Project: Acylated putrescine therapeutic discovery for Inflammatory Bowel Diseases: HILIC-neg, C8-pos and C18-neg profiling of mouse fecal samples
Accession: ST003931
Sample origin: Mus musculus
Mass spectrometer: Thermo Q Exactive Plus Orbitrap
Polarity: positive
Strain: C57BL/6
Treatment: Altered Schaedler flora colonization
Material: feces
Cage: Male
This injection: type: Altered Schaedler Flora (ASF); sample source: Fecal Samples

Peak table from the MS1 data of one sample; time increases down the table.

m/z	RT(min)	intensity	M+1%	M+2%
346.331	4.02	3.1e5	-	-
344.315	4.02	4.3e5	-	-
364.283	4.02	2.4e5	-	-
394.294	4.03	6.1e5	-	-
228.268	4.03	9.7e5	-	-
313.143	4.03	2.4e5	-	-
351.252	4.04	7.0e5	24	-
391.245	4.04	5.3e5	22	-
306.203	4.04	4.1e5	-	-
409.342	4.04	3.7e5	28	-
508.272	4.04	3.4e5	26	-
271.190	4.04	3.3e5	-	-
223.063	4.04	6.2e5	-	-
386.326	4.04	5.7e5	29	-
398.326	4.04	4.2e5	-	-
286.237	4.04	4.1e5	17	-
297.082	4.04	3.5e5	-	-
337.074	4.05	2.6e5	-	-
411.282	4.05	2.3e5	41	-
406.292	4.05	3.2e5	-	-
242.284	4.06	4.8e5	20	-
408.308	4.06	8.9e5	24	-
647.508	4.07	7.8e5	33	-
438.318	4.07	6.8e5	-	-
444.367	4.07	4.0e5	-	-
507.377	4.07	3.5e5	50	-
294.240	4.07	2.8e5	-	-
426.320	4.07	2.7e5	38	-
548.324	4.07	1.2e6	32	-
415.320	4.07	5.5e5	-	-
702.406	4.07	4.0e5	50	-
315.194	4.07	3.4e5	-	-
275.200	4.07	3.3e5	26	-
332.279	4.07	3.3e5	29	-
455.312	4.07	3.1e5	-	-
281.164	4.07	2.6e5	-	-
382.279	4.08	9.4e5	50	-
293.210	4.08	9.1e5	21	-
373.766	4.08	8.3e5	50	-
420.331	4.08	5.3e5	25	-
